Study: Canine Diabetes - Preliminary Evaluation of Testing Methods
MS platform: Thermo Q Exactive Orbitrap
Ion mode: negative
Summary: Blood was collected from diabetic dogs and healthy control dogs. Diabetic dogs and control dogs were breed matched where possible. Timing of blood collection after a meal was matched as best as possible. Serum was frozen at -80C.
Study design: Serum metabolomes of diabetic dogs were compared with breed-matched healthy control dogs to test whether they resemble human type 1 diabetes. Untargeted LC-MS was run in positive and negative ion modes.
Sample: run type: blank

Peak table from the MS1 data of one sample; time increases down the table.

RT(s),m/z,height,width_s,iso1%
633,127.0513,4.6e4,63,-
635,210.0407,7.9e4,4,-
635,517.2631,3.6e4,2,-
635,466.2655,3.0e4,2,-
636,159.0673,3.8e4,51,-
636,157.0871,2.5e4,13,-
637,135.0313,2.6e4,62,-
638,169.0870,1.1e5,3,11
639,267.0873,5.4e4,3,21
640,157.0119,2.6e4,255,-
641,95.0248,5.9e4,42,-
641,141.0922,4.8e4,3,-
642,113.0188,2.5e4,21,-
642,329.2332,4.7e4,2,-
643,113.0354,6.4e4,63,-
643,186.0785,2.6e4,38,-
643,138.0673,3.3e4,50,-
644,227.1288,5.8e4,2,-
644,152.0465,6.1e4,57,-
645,225.1495,1.3e5,3,13
646,104.0252,2.8e4,67,-
650,489.1039,3.9e4,3,-
650,169.0870,8.5e4,3,-
652,164.0841,2.9e4,5,-
652,119.0364,2.9e4,144,-
652,120.0204,3.3e4,64,-
653,191.9311,3.3e4,350,-
653,88.0036,8.7e4,55,-
653,431.2282,3.6e4,2,23
653,489.1040,3.9e4,3,35
655,187.1338,1.4e5,3,12
655,188.9331,5.1e4,381,-
656,309.1706,9.4e4,2,14
656,95.0248,5.4e4,21,-
656,123.0564,4.6e4,85,-
657,459.1912,7.2e4,2,22
657,387.1918,6.2e4,2,22
657,465.2079,5.7e4,2,22
657,113.0171,3.0e4,103,-
658,203.1289,4.8e4,2,-
658,112.9556,2.4e4,5,-
659,251.1264,3.0e4,2,-
660,207.1027,2.7e4,2,-
661,431.2286,2.5e4,2,-
663,466.2653,2.6e4,4,-
664,110.0359,1.4e5,90,-
664,120.0567,1.2e5,92,-
664,131.0362,1.2e5,51,10
664,134.0361,1.0e5,90,-
664,124.0516,1.0e5,92,-
664,121.0520,7.2e4,57,-
664,133.0520,5.8e4,80,-
664,157.0518,5.4e4,55,-
664,150.0672,4.7e4,51,-
664,147.0677,3.6e4,34,-
664,202.0734,2.6e4,15,-
664,114.9898,7.0e4,447,-
664,143.0361,4.2e4,115,-
664,152.0356,2.4e4,7,-
664,439.2468,1.4e5,4,25
664,177.0780,2.7e4,46,-
664,130.0411,1.0e5,91,-
664,387.1921,7.3e4,2,19
664,459.1913,6.7e4,2,21
664,465.2079,6.2e4,2,20
665,93.0074,9.9e4,42,-
665,173.1182,4.3e4,12,-
665,215.1650,3.7e4,2,-
665,132.0568,7.0e4,45,-
665,403.2698,6.1e4,4,25
667,179.0713,1.6e5,3,-
667,180.0794,9.6e4,4,-
667,181.0876,4.1e4,4,-
667,102.9488,6.3e4,410,-
668,190.9912,2.7e4,65,-
669,275.0364,2.6e4,3,-
670,93.0074,9.2e4,2,-
670,240.0598,3.0e4,3,-
672,156.9753,4.2e4,1,-
672,326.9032,3.5e4,284,-
672,180.8996,1.1e5,390,-
673,93.0074,9.1e4,5,-
673,211.1339,5.3e4,3,-
673,237.0743,1.1e5,3,10
673,125.0972,8.9e4,3,10
674,90.9809,3.4e4,4,-
675,98.0245,6.8e4,2,-
675,399.2386,2.5e4,3,35
677,142.0411,2.8e4,107,-
677,457.2445,2.7e4,3,-
677,295.1164,2.7e4,2,-
677,290.1972,1.5e5,14,16
678,199.0975,6.5e4,4,-
679,280.1684,4.6e4,14,-
679,187.1339,8.2e4,3,11
679,237.1130,3.9e4,2,-
680,188.9515,8.6e4,5,8
680,98.0245,7.4e4,99,-
680,91.0296,5.7e4,26,-
680,272.1866,3.7e4,15,-
